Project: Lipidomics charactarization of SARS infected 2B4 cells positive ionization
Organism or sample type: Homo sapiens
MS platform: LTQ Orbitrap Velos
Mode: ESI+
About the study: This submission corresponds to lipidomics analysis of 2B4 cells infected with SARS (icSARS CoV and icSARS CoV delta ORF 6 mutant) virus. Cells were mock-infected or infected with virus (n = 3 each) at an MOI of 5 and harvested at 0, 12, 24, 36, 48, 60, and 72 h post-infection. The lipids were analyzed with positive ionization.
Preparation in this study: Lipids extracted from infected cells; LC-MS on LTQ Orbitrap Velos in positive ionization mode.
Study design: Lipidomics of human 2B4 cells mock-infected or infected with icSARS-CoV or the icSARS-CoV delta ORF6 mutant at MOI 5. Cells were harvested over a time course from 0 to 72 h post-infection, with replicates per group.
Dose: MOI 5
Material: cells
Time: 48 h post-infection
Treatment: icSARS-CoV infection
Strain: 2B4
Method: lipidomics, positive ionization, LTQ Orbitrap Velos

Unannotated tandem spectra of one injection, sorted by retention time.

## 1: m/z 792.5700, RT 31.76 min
{184.0314, 5};{605.6344, 13};{606.6425, 19};{607.6063, 100};{608.3069, 4};{651.5902, 3};{774.6492, 2}

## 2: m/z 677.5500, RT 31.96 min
{184.0731, 100};{185.0768, 29};{186.0775, 12}

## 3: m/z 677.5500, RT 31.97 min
{184.0401, 100};{185.0286, 32};{186.0288, 14};{621.4541, 5};{659.5869, 21};{660.5399, 3}

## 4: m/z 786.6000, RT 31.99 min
{184.0118, 100};{184.8285, 3};{504.3503, 3};{522.3667, 5};{601.5647, 24};{632.6642, 4};{645.5325, 10};{767.6838, 3};{768.6241, 40};{769.5848, 4};{786.5908, 5}

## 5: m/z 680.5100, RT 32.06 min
{184.0731, 100};{185.0768, 26};{186.0775, 12}

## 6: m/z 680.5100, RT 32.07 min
{184.0208, 100};{185.0254, 31};{186.0111, 13};{624.4750, 6};{662.4523, 2}

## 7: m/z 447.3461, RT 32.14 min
{85.0912, 15};{99.0740, 14};{141.0706, 65};{148.9833, 4};{289.0888, 100};{307.1428, 21};{429.4244, 3}

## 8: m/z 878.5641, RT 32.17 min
{183.9988, 100};{536.5168, 13};{550.3548, 5};{554.6053, 3};{568.4592, 6};{577.5777, 3};{578.5830, 6};{579.5863, 7};{604.5592, 3};{605.6446, 4};{693.6281, 2};{860.6670, 67};{861.7643, 2}

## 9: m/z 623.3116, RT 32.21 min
{95.0855, 5};{97.1011, 2};{109.1012, 4};{184.0732, 6};{322.0135, 3};{399.1331, 3};{455.1972, 22};{511.2601, 100};{567.3226, 38};{623.3150, 8}

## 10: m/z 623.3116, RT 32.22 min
{267.2265, 11};{321.9619, 5};{511.2944, 12};{566.6821, 4};{567.3494, 100};{606.1212, 20}

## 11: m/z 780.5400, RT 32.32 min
{184.0249, 100};{185.0032, 22};{186.0357, 7};{529.4451, 2};{547.4052, 11};{548.4045, 7};{593.4259, 4};{622.4216, 3};{639.6213, 5};{762.6599, 5}

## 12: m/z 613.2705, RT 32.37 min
{239.2099, 49};{339.9917, 18};{596.1774, 100};{596.9582, 2}
